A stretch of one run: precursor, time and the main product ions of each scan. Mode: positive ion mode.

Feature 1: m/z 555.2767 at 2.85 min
strong (>30%): 273.1823 309.1766 231.1718
medium (5-30%): 274.1837 150.0959 339.1840 310.1990 174.1079 357.2127 376.8592 210.1331 245.1186 339.2062 375.2054 156.0708 164.1060 244.1702 323.8470 227.1749 279.1389 145.0560 381.3333 212.1249 181.1112 311.1969 196.0948 470.1774 149.1239 147.0855 354.7407 277.0125 211.9076 258.1331 342.8150 196.1331 209.8471

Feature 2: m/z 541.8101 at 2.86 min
strong (>30%): 244.1272
medium (5-30%): 147.0771 245.1273 216.1279 226.1245 171.1142 414.0409 530.2969 410.9258 268.0880 384.2551 537.6566
weak (<5%): 437.2715 440.2634 518.3051 215.1514 262.0200 439.1832 468.8697 357.2277 401.7817 274.9051 295.7724 417.8679 356.8228 370.7113 408.3883 274.8280 348.9104 466.8228 266.9727 322.6696 338.0276 354.9589 416.3675 170.1443

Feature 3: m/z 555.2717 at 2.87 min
strong (>30%): 273.1837 309.1832
medium (5-30%): 231.1720 310.1787 357.2040 274.1823 150.0911 163.0568 216.1264 232.1769 174.1138 321.1893 258.1517 212.1321 375.2205
weak (<5%): 274.2229 402.3065 160.1052 145.0580 315.0249 422.3331 180.1093 321.9931 196.0966 359.1997 250.0346 385.7207 245.1150 505.3134 332.2149 536.1316 209.1188 311.1961 405.4459 281.8028 286.9253

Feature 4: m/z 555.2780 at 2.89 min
strong (>30%): 273.1809 309.1809 231.1709
medium (5-30%): 274.1818 164.1092 310.1849 357.2031 227.1716 150.0913 339.2043 230.1439 245.1137 244.1224 311.1904 358.1968 196.1321 160.0981 165.1156 297.1811 392.2108 375.2125 329.2138 405.7937 212.1295 185.1709 341.8965 248.1463 216.1379 181.0104 320.9032 357.2447 375.3594 145.0674 194.1159 210.1304 283.0183

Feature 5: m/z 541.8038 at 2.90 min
strong (>30%): 244.1279
medium (5-30%): 245.1305 147.0770 185.1742 394.2475 411.0169 370.7241 197.1276 512.3510 216.1340 225.0569 371.2216 461.2292 226.1187 407.6627 442.9797 328.8350 395.9506 295.3204 356.7283 424.1111 507.2130 219.0490 150.1010 444.3866 436.7624 181.0584 188.9045 258.9484 320.1315 477.6533 210.1637 216.1120 295.9147 420.7464 181.1378

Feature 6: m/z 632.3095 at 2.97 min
strong (>30%): 215.1378 243.1344 197.1317 372.1750 259.0994 354.1680 241.0793
medium (5-30%): 213.0833 225.1371 261.1433 216.1411 326.1696 244.1341 231.0946 226.1551 373.1654 198.1215 417.9912 390.1813 226.1187 620.2626 199.1859 326.1956 561.2513 260.1122 550.9350 444.4040 375.0441 454.9493 503.1245 218.0935 370.4153 195.0344 177.1404 372.7333 397.3341

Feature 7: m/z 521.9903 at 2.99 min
strong (>30%): 146.0413 253.1275 166.0896 257.0668 418.2106 517.4813 229.0754 513.2350 418.7150 456.1624 439.6870 359.0167 411.7189 328.1089 420.7390 473.7375 317.0894 517.3288 319.1172 430.7019 446.2292 335.1736 476.6679 200.1011 166.0612 391.8577 448.2818 477.2535 280.1694 407.2680 477.7858 494.3136 480.4925
medium (5-30%): 163.0550 254.1137 260.1226

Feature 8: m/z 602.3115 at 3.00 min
strong (>30%): 244.0939 359.1340 358.1391 216.1015
medium (5-30%): 228.1328 153.0666 341.2344 200.1370 309.1876 391.1793 443.3222 341.1132 339.1601 245.0806 165.1075 282.9548 324.0869 426.1952 155.1238 226.0826 295.1414 516.8351 471.2638 199.0932 460.8034 443.2354 322.1375 323.1694 327.0874 421.7196 460.4798 465.6555 174.0158 425.2323 186.9314 494.6021

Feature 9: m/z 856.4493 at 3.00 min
strong (>30%): 284.1227 397.2033 643.3320 496.2756 155.0853
medium (5-30%): 643.3865 644.3569 369.2311 497.2749 186.1260 386.3824 247.1309 213.1641 644.3100 593.2979 398.2519 398.2101 625.3155 169.0995 360.2101 520.1417 610.3090 480.1950 515.6109 145.0536 611.3281 801.6435 223.2492 467.1954 568.1823 383.1917 559.5353 609.2592 704.1218 556.0554 398.1691

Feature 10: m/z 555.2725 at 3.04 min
strong (>30%): 273.1805 309.1816 231.1707
medium (5-30%): 310.1847 274.1865 339.1888 227.1781 150.0907 357.2066 378.1686 311.1930 180.1075 210.1166 145.0547 174.1163 255.1851 232.1754 276.1415 216.1272 198.1122 213.1320 275.1939
weak (<5%): 168.1065 258.1347 311.2436 358.2102 375.2119 164.1086 225.1375 245.1137 550.3195 302.1467 159.0956 152.1042 151.0926 312.7821

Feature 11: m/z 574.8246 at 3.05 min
strong (>30%): 459.7394 231.1761 509.2731 460.2434
medium (5-30%): 395.2121 564.3495 394.2216 460.7437 229.1197 564.3210 305.0896 509.7728 266.1618 232.1319 500.7481 381.2188 166.0566 231.1336 509.8168 510.2816 454.2501 495.8215 446.2515 565.3699 168.0929 155.0927 249.1338 245.1226 498.7701 410.2324 355.1684 442.7283 460.2957 283.1204 232.1121 237.8978

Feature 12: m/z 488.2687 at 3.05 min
strong (>30%): 226.0852 244.0937 226.1183 294.1475 245.1887 216.0956
medium (5-30%): 199.0741 200.1468 312.1552 227.1009 198.1322 148.0827 199.0900 313.6707 330.1971 157.0611 201.1237 369.0953 310.1371 227.1757 155.1290 171.0361 295.1581 231.1217 198.0957 331.9248 286.1419 370.1625 258.1245 356.2092 394.2140 485.1819 295.2096 307.6763 385.2015 471.8700

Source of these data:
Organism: Pseudomonas psychrophila
Medium: 10% cheese curd agar
Method: Bruker compact qTOF, 90% methanol
Strain: JB418
Extract: acetonitrile
Project: 20200311 Pseudomonas psychrophila sp JB418 MS2
